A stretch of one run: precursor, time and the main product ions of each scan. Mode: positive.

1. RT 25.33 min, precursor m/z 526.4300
195.1065 3
270.2682 16
271.2618 20
281.1543 3
282.1732 3
507.4649 100
508.4586 26

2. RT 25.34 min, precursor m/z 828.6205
183.9817 6
296.2374 3
314.2658 100
315.0678 2
516.3179 2
546.4438 2
627.6269 3
628.5753 3
629.5456 37
630.5425 1
643.5809 11
687.6071 2
741.4657 1
792.5649 3
793.5565 3
810.5770 26
811.5246 7
828.6157 2

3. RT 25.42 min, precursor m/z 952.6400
600.4062 1
601.4966 2
692.4412 2
693.3867 3
709.4935 3
710.3616 14
711.3325 18
748.4485 4
749.4167 13
765.4193 5
766.4058 31
767.4002 66
803.7202 1
804.5145 7
805.4832 28
821.6290 6
822.5176 31
823.4704 100
824.3231 2
843.6259 2
860.6384 2
861.5726 10
878.6276 4
879.5406 14
899.6989 1
917.5969 14
934.6514 2
935.6016 3

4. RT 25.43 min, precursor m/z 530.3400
122.0138 5
123.0984 2
264.2776 1
270.2509 4
271.2710 3
288.2518 1
298.2742 1
333.3873 1
389.2313 9
403.3566 1
408.2937 10
409.2871 23
417.3513 1
418.2374 3
419.2240 1
456.3323 2
457.3642 3
473.2656 31
474.2646 60
475.2346 18
484.2849 2
485.3625 1
492.4032 1
494.4331 1
511.4084 6
512.3517 16
513.3079 100
521.2644 1

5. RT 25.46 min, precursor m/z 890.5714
184.0222 4
283.0293 5
286.7819 6
505.2181 9
506.1902 6
539.2018 4
548.6112 11
566.6317 5
599.5005 4
609.5430 9
630.5861 7
631.4926 13
649.5347 5
705.5053 13
761.1669 9
799.5089 10
817.4127 10
830.9382 6
834.4833 15
835.5657 6
844.6304 4
854.6862 12
855.5860 8
858.5814 3
861.7539 6
872.5807 100
873.5392 23
881.9444 5

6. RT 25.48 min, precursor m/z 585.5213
130.9999 6
141.0633 4
157.0300 7
159.0325 5
171.0468 8
173.1364 4
185.0666 7
187.0754 6
199.0987 6
201.0931 7
203.0932 24
213.0625 6
225.1303 10
227.1117 5
241.1250 7
263.2169 7
269.1728 100
271.1908 14
281.1876 23
287.1645 21
297.0918 32
298.1609 33
299.2486 25
343.2185 8
345.2060 5
353.2578 12
529.2439 14
567.4384 14

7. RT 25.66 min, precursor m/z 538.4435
270.2409 11
271.2438 1
288.2564 4
289.2654 2
295.1522 2
304.2443 3
338.2058 1
356.2300 3
482.3147 2
519.5993 2
520.4468 72
521.4244 28
522.0419 2
538.4500 100

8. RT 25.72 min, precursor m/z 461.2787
331.1318 3
387.2075 26
405.1822 100
405.8360 4
425.2836 1
443.2651 20

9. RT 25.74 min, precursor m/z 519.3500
388.2230 3
389.2161 2
405.2300 1
406.2308 5
407.2243 3
443.2717 2
444.2867 13
445.2991 11
461.3238 13
462.3160 100
463.2710 87
463.9278 4
500.3682 7
501.3596 7

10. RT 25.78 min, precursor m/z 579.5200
123.0298 6
135.0093 9
136.0284 6
137.0543 7
149.0509 8
151.0789 7
163.0526 6
165.0522 7
166.1821 5
221.1831 5
222.1744 6
239.1577 41
240.1632 49
241.1705 17
247.1911 15
248.2004 20
249.2567 7
265.1781 66
266.1818 100
267.1881 37
321.2370 17
322.2320 32
323.2278 18
504.4714 11
505.4578 26
523.3121 21
561.4117 23
570.9382 5

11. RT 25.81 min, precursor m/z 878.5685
183.9764 13
301.1875 4
510.4102 5
568.3511 44
570.5123 7
579.5751 7
581.1498 10
597.1737 4
603.6165 9
637.2263 7
646.4672 4
693.3373 14
737.5236 6
749.4777 6
750.5284 6
759.5880 5
772.4031 6
791.1672 4
818.6797 6
822.5307 5
824.5164 7
834.5477 8
842.6818 15
843.5457 8
844.5972 4
860.5853 100
861.6745 30
862.8579 8

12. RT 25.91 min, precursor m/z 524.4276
195.1152 3
270.2476 18
271.2181 3
281.1570 4
324.2738 1
342.1993 5
506.4248 55
507.4449 24
524.4346 100

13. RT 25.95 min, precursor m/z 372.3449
129.0256 56
260.2064 1
270.2288 100
271.1944 3
283.3158 3
298.2572 2
316.2633 5
354.3436 3
355.3750 2
356.0437 2

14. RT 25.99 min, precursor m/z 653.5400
145.0289 11
157.0695 12
159.0486 12
169.0627 14
171.0515 14
173.1071 11
183.0549 11
185.0791 13
187.1024 10
197.0741 10
199.1184 11
201.1118 13
211.0958 10
213.1004 12
265.1923 13
267.2128 12
268.2249 10
294.2148 9
339.2920 15
341.2898 89
342.2870 100
343.2846 21
367.2604 15
368.2209 19
369.2530 10
371.2578 16
635.5402 9
653.5372 48

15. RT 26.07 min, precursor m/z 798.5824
184.0021 7
327.2454 2
392.3671 1
407.2555 3
459.2452 8
460.2426 7
558.3305 1
599.5233 29
613.5482 100
657.5008 5
700.5682 2
742.5192 2
762.5517 3
763.4368 2
780.5405 30
781.5145 5

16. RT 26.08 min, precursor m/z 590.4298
251.1943 2
265.1581 3
270.2000 2
291.2153 2
303.1955 12
313.2927 6
314.2166 10
315.2783 2
327.2159 3
328.3362 3
419.2509 4
420.2647 8
442.2985 2
447.2098 2
449.3948 2
475.3446 7
476.3018 28
498.3468 2
516.5297 2
530.3978 5
534.3658 5
535.3804 2
544.5217 3
554.3026 2
555.3615 5
572.5172 21
573.4155 100
581.7126 2

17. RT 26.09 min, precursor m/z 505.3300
152.1136 3
163.0722 3
167.0662 3
185.8718 2
197.1629 5
291.1125 4
292.1162 9
293.1184 9
331.1692 4
347.1740 11
348.1780 30
349.1812 42
386.2309 4
387.2324 7
390.9199 2
392.2039 31
393.2073 50
399.1813 4
404.2384 5
405.2435 9
433.2814 10
443.2949 11
448.2646 4
449.2704 18
469.2583 100
481.4037 2
500.2810 2
505.3367 5

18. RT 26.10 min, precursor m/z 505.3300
392.2047 4
393.1912 5
404.2367 1
405.2316 2
447.2971 4
448.2890 40
449.2654 100
461.2922 3
469.2587 10
487.3825 2

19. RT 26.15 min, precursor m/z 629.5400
171.1201 1
201.0876 1
203.1205 3
204.1090 3
269.1799 5
270.1722 6
271.1931 3
287.2080 1
288.2323 1
339.3020 1
340.2773 2
341.2866 64
342.2745 100
343.2612 51
344.2439 3
345.2491 2
396.3063 2
397.2933 1
594.3022 2
611.5104 2
612.4351 3

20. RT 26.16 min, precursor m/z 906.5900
184.0126 5
282.9950 9
417.4030 7
537.4416 6
601.5501 5
613.4573 5
622.4077 7
623.3808 5
628.6058 6
634.3938 7
646.5264 27
651.6791 11
719.5891 5
721.3184 5
763.7469 10
777.4958 6
789.5472 5
793.5235 6
805.6104 5
817.6478 16
834.6161 6
846.7233 12
850.4352 10
870.4297 8
874.6123 13
877.6555 24
888.6328 100
889.6469 68

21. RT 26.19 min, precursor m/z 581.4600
141.0538 1
237.1108 3
238.1147 1
270.2776 57
271.2810 36
281.1369 2
282.1397 1
337.1991 4
338.2026 2
371.0442 2
469.2470 1
525.3096 1
525.3934 1
562.4431 2
563.4473 6
581.4577 100

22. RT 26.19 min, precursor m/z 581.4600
237.1187 2
270.2737 100
271.2794 51
281.1202 2
337.2066 6
338.2176 4
371.0299 6
469.2948 1
524.4639 1
525.3331 15
562.4770 14
563.4858 28
581.4564 85

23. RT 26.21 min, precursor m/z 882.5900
184.0838 11
227.1286 19
228.2209 7
283.1002 11
423.3415 6
521.8763 4
571.3765 14
572.4061 11
622.5625 26
623.5869 15
627.5648 5
673.6249 5
683.4708 5
687.6737 9
697.3903 8
749.5683 4
797.6589 4
822.6268 5
823.7115 4
836.7072 5
846.6741 11
847.5773 12
848.6252 5
852.5779 6
853.9552 6
854.6896 20
864.5016 100
865.6122 22

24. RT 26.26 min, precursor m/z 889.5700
269.2543 2
270.1552 2
341.3554 3
342.2814 3
343.2908 5
344.2969 3
345.3057 2
584.2795 1
627.5541 20
628.5596 30
629.5676 100
833.4902 1
860.6584 2
871.6038 9
872.5016 3
889.5622 2

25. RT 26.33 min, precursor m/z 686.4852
175.0911 9
193.1024 7
211.1127 4
228.1508 100
347.1219 5
403.1961 15
459.2457 26
613.3969 5
630.3851 2
651.4683 1
668.6451 3
669.4576 51
670.2527 2

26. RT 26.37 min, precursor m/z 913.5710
109.1005 6
133.9505 5
140.0802 5
143.0866 5
184.0720 35
185.1301 6
201.1627 6
233.1525 23
259.1684 14
269.2314 5
270.0740 5
283.0181 11
285.0242 14
295.2380 7
311.2362 8
313.2506 31
334.2352 4
341.3018 41
367.2640 6
369.2764 100
387.2887 9
393.9285 5
443.4895 5
547.1134 5
653.5493 24
671.5667 7
737.2750 5
913.5772 15

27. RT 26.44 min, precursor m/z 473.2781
185.1525 2
211.0508 5
298.3097 2
305.0919 16
327.2270 3
361.1543 68
373.2686 5
417.2163 100
427.3156 13
435.2777 1
473.2795 6

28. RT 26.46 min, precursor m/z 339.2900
81.0991 10
83.0932 9
95.0813 17
109.0659 12
111.0617 7
121.0740 17
123.0944 9
125.1196 5
135.0811 25
137.0637 4
139.0639 5
149.0789 15
151.1189 8
153.0615 4
163.0999 10
165.1287 8
167.1544 4
177.0936 7
191.1262 7
247.2155 51
265.2077 100
282.1691 9
283.1489 86
303.2259 8
321.2677 33
322.3200 10
323.1994 9
324.1747 10

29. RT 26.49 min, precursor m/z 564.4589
265.1854 1
270.2469 100
271.3038 1
288.2331 2
321.1664 22
382.2233 2
546.4542 55
547.3923 3

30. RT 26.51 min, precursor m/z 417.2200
105.0331 1
119.0850 8
120.0884 5
121.0914 1
129.0907 1
181.0336 2
199.0445 2
211.0508 26
297.2775 1
305.0922 71
360.3417 1
361.1546 100
417.2156 46

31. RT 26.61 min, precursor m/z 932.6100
286.9984 59
287.9945 9
527.3535 10
599.5156 9
627.5330 39
648.4133 17
656.3699 9
668.5181 11
672.5958 19
691.4650 21
729.4468 24
747.4289 40
785.4795 29
803.3323 29
834.7828 9
841.5449 9
859.6267 10
872.6176 8
876.6228 34
886.7310 8
888.7678 9
896.5734 13
897.6925 24
901.4308 10
903.6934 25
904.5486 10
914.6680 100
915.6075 27

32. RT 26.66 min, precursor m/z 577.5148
121.0314 1
123.0576 2
125.1366 1
135.0715 3
137.0817 3
149.0429 3
151.0807 2
163.1038 2
165.1023 2
177.1350 1
187.1235 1
219.1997 1
221.2529 2
237.2664 4
239.1734 19
247.1883 8
265.2099 37
267.2402 1
293.2669 1
297.3192 1
303.2471 2
313.2681 2
321.2532 13
341.2878 3
503.4722 8
521.4720 2
559.5425 1
577.5206 100

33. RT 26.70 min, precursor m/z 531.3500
119.0849 5
122.0708 1
213.0302 2
269.0923 6
325.1546 10
345.1594 9
361.1545 1
362.1576 4
363.1622 3
401.2216 62
417.2158 3
418.2198 12
419.1898 13
419.2313 9
457.2841 100
474.2822 3
475.2525 11
475.3125 2
513.3472 8

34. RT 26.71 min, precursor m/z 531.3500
325.1573 1
418.2388 1
419.2190 1
457.2942 8
473.3316 2
474.3209 16
475.2693 18
513.3253 100
514.0440 4

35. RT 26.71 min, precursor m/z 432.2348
98.9836 23
117.9874 3
159.1010 14
160.1034 11
174.1471 7
175.1510 6
208.9514 4
280.7196 3
289.2919 7
297.2770 4
298.3086 36
299.3119 100
300.3148 12
311.2922 27
312.2962 7
317.3227 10
339.8460 3
344.2532 3
375.2437 8
376.2457 32
417.9076 3

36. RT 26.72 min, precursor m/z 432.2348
174.1355 2
268.1082 4
288.2448 4
289.2519 9
298.2708 39
299.2812 100
300.2607 12
311.2411 28
312.2621 8
313.2518 2
317.3375 5
319.0280 3
320.1697 2
320.9050 6
322.9519 5
326.2734 3
343.9841 5
363.1734 4
375.1998 50
376.2195 41
377.0683 3
396.3392 7
397.2687 7
404.3637 2
413.4852 8
414.2968 22
415.2067 54
416.1400 4

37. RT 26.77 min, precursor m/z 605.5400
135.0374 10
137.0450 7
149.0527 10
151.0421 8
163.0895 8
177.0927 7
245.1588 8
246.2723 7
247.1813 19
248.1733 11
249.2009 10
263.1833 20
264.1912 22
265.2053 100
266.2066 42
267.2183 45
268.2221 13
319.2137 22
320.2243 30
321.2365 29
322.2332 12
341.2632 11
342.2896 9
530.5494 20
531.5179 20
548.5748 9
549.4225 17
587.4135 14

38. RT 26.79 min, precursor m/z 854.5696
183.9902 26
203.0619 2
259.0993 22
377.3051 4
419.2122 2
526.4185 8
544.3216 100
545.4276 2
577.5743 2
579.4141 5
597.4146 2
610.3940 2
627.6452 3
628.4866 5
655.5437 22
669.6266 6
713.6466 3
756.5752 2
794.5649 5
795.6219 2
796.5219 3
799.4446 5
808.5648 2
818.6349 7
819.4746 6
835.5873 6
836.5517 43
837.4897 16

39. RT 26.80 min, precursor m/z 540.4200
167.0741 2
195.0947 3
270.2558 80
271.2465 24
272.2315 5
281.1172 8
288.2720 16
289.2805 4
295.2089 3
296.2501 4
297.1271 3
298.2874 3
304.2446 2
316.2642 7
340.2183 2
344.2570 7
345.2557 4
357.2406 2
358.2040 10
414.3390 5
466.3639 4
484.3589 43
494.4193 3
496.3669 4
512.4547 2
521.4658 49
522.4331 100
523.3738 16

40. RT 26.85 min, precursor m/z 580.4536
237.1386 2
265.1708 1
270.2456 100
271.2141 3
281.1070 2
337.1528 9
378.3129 1
516.4357 1
524.3425 2
547.4874 4
562.4587 31
563.4838 2

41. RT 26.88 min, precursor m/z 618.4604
184.0946 2
247.1987 2
261.2795 1
265.2320 6
266.2513 2
279.2513 5
280.2624 3
321.3698 1
335.2675 2
336.4133 2
341.3322 2
342.3029 4
343.3110 5
363.2467 2
489.1648 2
529.3111 4
531.3431 11
543.4473 2
544.5888 2
545.4936 2
561.8133 2
562.5084 3
582.3990 1
583.4734 3
600.4403 23
601.3542 100
602.3242 2
609.5784 1

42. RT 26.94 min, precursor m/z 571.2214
197.0886 21
270.2903 2
271.1937 1
283.2465 2
288.2155 2
298.3313 3
299.2421 2
311.2754 2
316.2653 2
339.9431 13
360.1923 1
459.2339 3
497.4157 2
511.1385 1
513.3547 1
514.3185 8
515.2972 23
525.4054 1
526.5563 1
529.4006 1
535.4374 2
543.3816 1
552.5639 11
553.5420 32
554.1880 100
554.9194 1
562.8641 22

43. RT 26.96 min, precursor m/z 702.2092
184.0473 60
223.0630 13
268.3069 8
270.3217 10
286.3292 17
287.3610 15
288.3481 8
297.1031 10
315.0842 8
339.2797 15
340.0045 12
354.9942 11
364.2292 48
371.1059 39
429.0511 38
445.0648 47
522.3477 7
530.3729 7
561.5705 8
643.5753 7
646.4642 18
658.6416 7
667.0386 53
683.6094 25
684.5748 100
685.5518 77
690.5669 8
693.3845 8

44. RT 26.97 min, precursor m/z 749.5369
184.0197 100
185.0141 4
253.0351 15
286.2652 2
377.2300 10
392.4232 3
534.3404 11
564.5307 12
574.4319 4
577.6326 3
614.5176 2
617.5405 4
631.4742 3
632.5123 8
642.5426 3
643.5475 2
651.6561 6
659.5350 3
660.5283 14
661.5056 15
677.5501 5
693.5244 6
703.6488 4
713.4886 5
714.5265 3
719.3917 19
731.5094 38
732.5709 4

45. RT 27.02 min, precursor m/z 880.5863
183.9831 25
227.2550 6
283.0287 6
544.3154 4
552.4072 10
570.3514 100
579.5292 5
583.4197 4
605.5914 5
621.3463 22
625.5560 4
654.5961 5
681.7014 4
695.5228 6
739.7686 4
740.5979 5
751.3047 4
757.6018 6
789.4870 4
793.5374 23
820.4656 4
821.4877 6
835.7910 4
844.4763 4
845.6208 10
862.6135 77
863.5909 21
864.5605 4

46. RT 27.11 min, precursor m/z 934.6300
283.1293 21
286.9860 10
287.9575 3
361.3615 4
594.0178 6
605.5341 5
652.6751 7
654.6813 5
673.5862 17
674.5951 100
675.3765 5
676.6282 13
692.4244 8
709.6779 4
749.5825 5
787.1816 4
805.5450 6
820.1115 3
843.7204 3
878.6193 18
888.3202 3
890.5068 3
893.2838 3
898.6079 7
899.6826 5
902.6027 4
916.6222 37
917.8638 9

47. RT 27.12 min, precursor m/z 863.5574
184.0284 7
510.4100 34
511.3762 43
539.2632 8
564.5347 4
579.2943 4
603.6138 35
611.3947 4
648.4811 6
649.5233 14
651.7224 5
652.5679 36
677.7109 9
678.6149 96
739.9053 4
765.7864 5
776.5553 4
791.6367 3
803.8430 3
807.5372 6
817.6898 5
819.6202 11
827.6940 12
828.6650 6
834.5995 12
845.6144 100
846.6619 12
854.3010 4

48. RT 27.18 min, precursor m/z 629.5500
145.0685 7
159.0668 6
161.0819 5
163.0997 9
173.0791 6
175.0908 7
177.1002 5
187.1648 5
189.1068 7
197.1651 4
201.1299 9
203.1141 7
215.1196 5
229.1443 4
267.2245 16
269.1672 5
270.2171 4
271.2063 15
289.2023 23
327.2311 9
341.2801 58
342.2751 65
343.2778 25
345.2535 81
555.4982 11
573.4760 7
612.4322 4
629.5580 100

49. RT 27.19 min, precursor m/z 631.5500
145.0624 10
161.0846 9
163.0874 16
164.1028 9
173.0750 8
175.1066 10
187.1212 9
189.1209 11
201.1017 8
203.1295 7
267.2194 21
268.2233 19
271.2113 14
272.2037 14
289.2122 22
290.2150 23
327.2442 8
328.2430 10
341.2870 17
342.2857 17
343.2754 10
345.2613 68
346.2583 100
347.2534 24
556.5438 21
557.5456 11
574.5931 11
575.4930 8

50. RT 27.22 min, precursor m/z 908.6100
280.9747 7
283.0314 30
286.1456 5
623.3389 7
626.5400 15
627.5804 5
628.5113 17
630.5514 6
647.5903 15
648.5367 87
649.5856 14
650.5688 75
652.5961 7
683.6252 7
712.6401 15
748.5491 11
765.9821 6
774.5728 6
784.6088 5
817.7159 7
835.5515 11
852.4728 8
862.6578 7
873.5540 17
879.5667 78
890.5734 100
891.6391 19
899.9037 8

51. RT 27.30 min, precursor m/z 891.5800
345.2342 3
346.3376 4
505.3122 3
539.3116 3
584.4470 3
606.3538 4
607.5016 4
624.4702 3
629.5547 26
630.5605 40
631.5663 100
671.5468 3
677.6445 3
695.7193 3
706.7119 4
762.4338 3
819.6472 3
831.6316 5
835.5381 5
836.8719 3
845.5004 3
847.6508 3
848.6219 4
855.5706 7
856.6688 4
862.5737 10
873.5806 54
874.5779 12

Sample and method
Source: Homo sapiens
MS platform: LTQ Orbitrap Velos
Preparation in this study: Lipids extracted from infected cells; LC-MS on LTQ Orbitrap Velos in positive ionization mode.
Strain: 2B4
Time: 48 h post-infection
Treatment: mock infection
Material: cells
Dose: MOI 5
Method: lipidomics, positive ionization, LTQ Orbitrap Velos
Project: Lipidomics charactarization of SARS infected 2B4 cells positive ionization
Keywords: proteomics
